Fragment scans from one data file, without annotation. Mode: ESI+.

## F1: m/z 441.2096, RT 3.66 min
(441.2097) 100.0

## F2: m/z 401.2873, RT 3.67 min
(401.2873) 100.0

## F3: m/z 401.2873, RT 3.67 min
(401.2872) 100.0, (321.8999) 1.8, (307.9202) 1.7, (226.8006) 1.8, (89.0035) 1.7, (82.9240) 1.4, (66.0757) 1.5, (60.9844) 2.1

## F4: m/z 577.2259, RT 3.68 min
(577.2255) 100.0

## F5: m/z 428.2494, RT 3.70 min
(428.2494) 100.0

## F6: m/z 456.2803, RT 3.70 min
(456.2801) 100.0

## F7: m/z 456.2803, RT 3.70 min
(456.2790) 100.0, (417.5078) 35.3, (140.8420) 32.5, (137.1829) 32.9

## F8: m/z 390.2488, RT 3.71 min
(390.2488) 100.0

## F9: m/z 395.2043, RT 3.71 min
(395.2043) 100.0

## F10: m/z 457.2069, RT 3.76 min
(457.2069) 100.0

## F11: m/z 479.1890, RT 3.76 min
(479.1888) 100.0

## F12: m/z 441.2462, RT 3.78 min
(441.2463) 100.0, (440.2493) 9.5

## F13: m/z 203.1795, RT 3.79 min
(203.1795) 100.0

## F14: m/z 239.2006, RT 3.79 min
(239.2006) 100.0

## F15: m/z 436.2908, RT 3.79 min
(436.2909) 100.0

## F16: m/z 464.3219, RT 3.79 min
(464.3219) 100.0

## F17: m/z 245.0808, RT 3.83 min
(245.0809) 100.0

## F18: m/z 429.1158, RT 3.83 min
(429.1158) 100.0

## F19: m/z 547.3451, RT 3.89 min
(547.3453) 100.0

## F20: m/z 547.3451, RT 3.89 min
(547.3447) 100.0, (422.8879) 8.2, (367.2816) 16.0, (191.9576) 8.6, (91.8830) 8.2, (72.0314) 7.6

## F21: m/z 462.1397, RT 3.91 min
(462.1395) 100.0

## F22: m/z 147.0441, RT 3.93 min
(147.0441) 100.0

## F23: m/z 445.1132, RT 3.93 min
(445.1130) 100.0

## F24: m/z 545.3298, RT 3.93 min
(545.3297) 100.0

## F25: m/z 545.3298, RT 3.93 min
(545.3306) 100.0, (365.2663) 21.0, (358.7108) 3.0, (292.2783) 3.3, (260.8826) 3.1, (203.0521) 3.2, (155.0054) 3.1, (69.0539) 3.0

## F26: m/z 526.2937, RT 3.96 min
(526.2938) 100.0

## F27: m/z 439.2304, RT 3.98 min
(439.2304) 100.0

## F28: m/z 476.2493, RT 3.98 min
(476.2492) 100.0

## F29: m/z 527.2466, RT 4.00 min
(527.2468) 100.0

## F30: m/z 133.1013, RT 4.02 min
(133.1014) 100.0

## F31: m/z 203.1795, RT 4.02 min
(203.1796) 100.0

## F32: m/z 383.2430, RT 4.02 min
(383.2430) 100.0

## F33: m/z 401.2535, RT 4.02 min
(401.2536) 100.0

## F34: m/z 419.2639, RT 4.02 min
(419.2640) 100.0

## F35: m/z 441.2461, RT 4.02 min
(441.2462) 100.0

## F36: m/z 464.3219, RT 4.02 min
(464.3219) 100.0

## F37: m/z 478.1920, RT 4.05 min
(478.1920) 100.0

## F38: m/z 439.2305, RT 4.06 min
(439.2305) 100.0

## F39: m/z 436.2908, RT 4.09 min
(436.2909) 100.0

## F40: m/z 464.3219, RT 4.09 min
(464.3219) 100.0

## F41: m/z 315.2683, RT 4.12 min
(315.2682) 100.0

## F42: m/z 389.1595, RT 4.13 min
(389.1595) 100.0

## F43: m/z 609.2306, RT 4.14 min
(609.2308) 100.0

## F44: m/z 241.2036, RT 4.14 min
(241.2036) 100.0, (239.2008) 2.8

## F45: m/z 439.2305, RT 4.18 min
(439.2304) 100.0

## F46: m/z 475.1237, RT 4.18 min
(475.1237) 100.0

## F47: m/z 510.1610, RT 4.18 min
(510.1609) 100.0

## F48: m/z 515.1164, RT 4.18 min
(515.1163) 100.0

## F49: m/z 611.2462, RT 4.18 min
(611.2465) 100.0

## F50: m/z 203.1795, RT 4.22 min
(203.1796) 100.0

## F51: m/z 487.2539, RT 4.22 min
(487.2541) 100.0

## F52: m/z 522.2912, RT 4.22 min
(522.2913) 100.0

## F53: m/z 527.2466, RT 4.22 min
(527.2468) 100.0

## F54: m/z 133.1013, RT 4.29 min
(133.1013) 100.0

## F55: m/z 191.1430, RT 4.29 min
(191.1430) 100.0

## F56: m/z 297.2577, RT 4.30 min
(297.2577) 100.0

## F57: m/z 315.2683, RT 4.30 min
(315.2683) 100.0

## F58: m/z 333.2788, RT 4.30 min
(333.2787) 100.0

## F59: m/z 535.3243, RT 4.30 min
(535.3243) 100.0

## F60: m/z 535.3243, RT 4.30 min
(535.3242) 100.0, (453.2996) 1.1, (301.3367) 1.3, (265.1458) 1.1, (199.9976) 1.1, (168.8748) 1.0, (117.0571) 1.0, (115.9632) 1.0, (109.8695) 1.1, (64.9021) 1.0

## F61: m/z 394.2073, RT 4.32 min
(394.2073) 100.0

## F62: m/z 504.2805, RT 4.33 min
(504.2804) 100.0

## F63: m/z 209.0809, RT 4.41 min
(209.0809) 100.0

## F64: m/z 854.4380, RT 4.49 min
(854.4379) 100.0

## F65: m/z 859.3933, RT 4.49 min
(859.3931) 100.0

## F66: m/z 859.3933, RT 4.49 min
(859.3884) 100.0, (333.3077) 52.1, (295.3378) 51.2, (241.9984) 51.2, (227.8570) 45.4, (191.8080) 44.2

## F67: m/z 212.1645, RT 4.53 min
(212.1645) 100.0, (211.1692) 1.6

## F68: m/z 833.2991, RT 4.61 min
(833.2992) 100.0

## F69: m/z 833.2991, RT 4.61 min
(833.2977) 67.8, (181.0479) 21.1, (175.0368) 100.0, (85.9350) 22.6, (74.1086) 25.7

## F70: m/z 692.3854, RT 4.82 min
(692.3854) 100.0

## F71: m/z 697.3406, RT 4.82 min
(697.3404) 100.0

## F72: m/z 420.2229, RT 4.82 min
(420.2228) 100.0

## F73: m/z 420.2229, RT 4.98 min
(420.2229) 100.0

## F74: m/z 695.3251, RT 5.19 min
(695.3250) 100.0
